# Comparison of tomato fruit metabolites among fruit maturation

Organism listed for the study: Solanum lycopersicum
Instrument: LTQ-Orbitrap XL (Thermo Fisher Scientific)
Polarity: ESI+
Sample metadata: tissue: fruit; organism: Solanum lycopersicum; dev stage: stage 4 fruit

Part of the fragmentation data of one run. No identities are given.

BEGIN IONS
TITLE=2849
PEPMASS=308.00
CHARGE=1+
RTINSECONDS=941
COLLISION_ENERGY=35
178.96 3
201.90 12
207.97 3
243.95 52
244.89 6
265.85 35
279.91 80
290.00 9
290.99 4
307.91 100
END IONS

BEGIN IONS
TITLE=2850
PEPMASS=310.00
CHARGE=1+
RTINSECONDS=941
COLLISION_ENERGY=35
201.96 4
203.85 10
208.88 5
243.90 16
245.93 33
246.93 6
267.81 42
281.90 89
291.99 8
309.88 100
END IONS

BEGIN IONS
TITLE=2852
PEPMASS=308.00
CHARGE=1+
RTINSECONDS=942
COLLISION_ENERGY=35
201.79 10
208.01 4
208.90 3
243.95 45
245.04 5
265.88 33
279.91 86
290.02 7
308.00 100
END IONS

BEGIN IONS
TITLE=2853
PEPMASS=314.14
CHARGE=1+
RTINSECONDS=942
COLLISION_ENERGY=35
144.83 4
176.88 100
END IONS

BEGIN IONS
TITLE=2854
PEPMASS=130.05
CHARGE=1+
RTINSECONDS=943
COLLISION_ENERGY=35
83.87 27
101.89 1
111.91 1
129.84 100
END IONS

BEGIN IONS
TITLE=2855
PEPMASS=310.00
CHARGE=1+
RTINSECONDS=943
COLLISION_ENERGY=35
113.99 5
201.86 4
203.83 9
243.95 16
245.90 29
246.99 4
267.88 38
281.88 91
292.11 5
309.87 100
END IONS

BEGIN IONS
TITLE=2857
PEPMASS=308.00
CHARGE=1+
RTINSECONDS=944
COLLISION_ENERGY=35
178.96 4
201.91 11
208.85 4
243.94 45
245.08 6
265.86 41
279.91 81
290.01 7
291.03 4
307.96 100
END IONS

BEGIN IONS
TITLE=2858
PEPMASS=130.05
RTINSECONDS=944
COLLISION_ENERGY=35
83.85 28
111.93 1
129.85 100
END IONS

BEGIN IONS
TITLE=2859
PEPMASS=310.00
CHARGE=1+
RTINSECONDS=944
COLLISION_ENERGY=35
113.91 3
201.94 4
203.87 6
243.96 16
245.85 31
247.01 4
267.87 34
281.86 89
292.02 9
309.88 100
END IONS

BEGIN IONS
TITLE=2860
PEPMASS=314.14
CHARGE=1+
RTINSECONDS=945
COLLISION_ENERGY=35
144.87 3
176.91 100
297.01 4
END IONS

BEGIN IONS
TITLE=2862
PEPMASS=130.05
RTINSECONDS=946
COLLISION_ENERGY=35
83.81 27
111.95 1
129.82 100
END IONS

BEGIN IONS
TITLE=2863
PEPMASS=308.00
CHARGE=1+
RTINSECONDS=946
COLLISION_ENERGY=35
178.86 3
201.85 14
208.03 3
208.96 4
243.94 41
244.90 8
265.86 32
279.88 82
290.19 6
307.93 100
END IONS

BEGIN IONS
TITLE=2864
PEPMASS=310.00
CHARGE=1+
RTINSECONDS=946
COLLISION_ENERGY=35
113.89 5
201.81 3
203.87 8
243.86 16
245.94 36
247.01 6
267.87 39
281.91 91
292.02 9
309.86 100
END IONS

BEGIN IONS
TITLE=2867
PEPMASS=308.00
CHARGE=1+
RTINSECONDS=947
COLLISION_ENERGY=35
179.02 3
201.98 13
207.97 4
209.03 5
243.93 46
244.98 8
265.81 34
279.91 87
290.06 7
307.92 100
END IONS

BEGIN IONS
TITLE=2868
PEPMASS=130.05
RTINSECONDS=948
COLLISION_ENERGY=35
83.80 26
111.90 1
129.88 100
END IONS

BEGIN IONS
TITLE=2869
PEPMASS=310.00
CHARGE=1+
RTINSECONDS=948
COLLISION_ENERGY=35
113.95 4
203.81 6
243.90 17
245.37 5
246.05 29
246.98 5
267.87 45
281.87 97
292.05 8
309.88 100
END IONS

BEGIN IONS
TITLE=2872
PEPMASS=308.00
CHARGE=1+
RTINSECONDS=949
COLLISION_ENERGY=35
174.73 3
201.95 12
209.00 4
243.94 44
244.96 7
265.87 34
279.89 92
290.04 8
307.90 100
END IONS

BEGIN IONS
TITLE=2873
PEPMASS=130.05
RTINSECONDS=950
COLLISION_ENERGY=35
83.76 28
129.82 100
END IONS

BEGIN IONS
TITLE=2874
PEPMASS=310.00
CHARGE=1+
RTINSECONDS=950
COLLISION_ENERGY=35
113.83 4
203.86 9
207.99 3
243.91 15
245.97 34
246.94 3
267.88 40
281.97 91
292.07 10
309.89 100
END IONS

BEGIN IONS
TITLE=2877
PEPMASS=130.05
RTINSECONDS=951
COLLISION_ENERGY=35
83.77 26
111.94 1
129.85 100
END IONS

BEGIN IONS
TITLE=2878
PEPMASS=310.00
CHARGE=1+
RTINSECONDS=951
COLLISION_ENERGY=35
113.96 6
201.79 4
203.90 6
243.97 15
245.89 34
267.78 32
268.82 4
281.92 91
291.99 8
309.87 100
END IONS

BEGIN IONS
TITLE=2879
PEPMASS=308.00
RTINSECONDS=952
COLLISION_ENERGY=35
201.92 15
208.04 4
208.96 5
243.93 49
244.98 8
265.81 38
279.89 80
281.05 3
289.93 8
307.92 100
END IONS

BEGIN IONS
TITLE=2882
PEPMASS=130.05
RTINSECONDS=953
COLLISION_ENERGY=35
83.89 25
111.96 1
129.85 100
END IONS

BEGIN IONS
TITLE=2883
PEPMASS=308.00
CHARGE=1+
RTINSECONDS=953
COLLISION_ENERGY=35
174.95 4
201.96 12
208.07 6
208.99 3
243.87 49
244.93 7
265.81 40
279.87 91
290.01 10
307.93 100
END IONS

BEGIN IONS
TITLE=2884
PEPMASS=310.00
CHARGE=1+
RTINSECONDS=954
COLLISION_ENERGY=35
113.85 7
201.93 4
203.78 7
243.92 15
245.97 28
246.98 3
267.83 39
281.89 93
291.98 9
309.94 100
END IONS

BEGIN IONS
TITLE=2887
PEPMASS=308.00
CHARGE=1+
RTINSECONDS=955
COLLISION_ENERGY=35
179.06 5
201.85 15
208.03 4
209.01 3
243.90 55
245.00 6
265.89 38
279.89 92
290.02 11
307.99 100
END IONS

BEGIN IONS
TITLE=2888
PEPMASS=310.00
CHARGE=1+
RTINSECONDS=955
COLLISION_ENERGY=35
201.82 4
203.82 9
210.05 3
243.92 14
245.95 29
247.08 4
267.87 36
281.85 82
292.16 6
309.92 100
END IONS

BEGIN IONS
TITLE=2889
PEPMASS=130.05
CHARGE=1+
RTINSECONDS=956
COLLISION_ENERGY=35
83.80 27
101.91 1
112.02 1
129.81 100
END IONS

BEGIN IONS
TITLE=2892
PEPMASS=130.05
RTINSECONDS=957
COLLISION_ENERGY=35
83.79 25
101.92 1
111.86 1
129.85 100
END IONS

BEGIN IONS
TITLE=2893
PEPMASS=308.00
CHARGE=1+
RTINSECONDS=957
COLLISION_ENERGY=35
201.81 11
209.03 3
243.88 44
244.90 6
265.82 34
279.87 73
280.89 3
289.96 7
290.87 4
307.90 100
END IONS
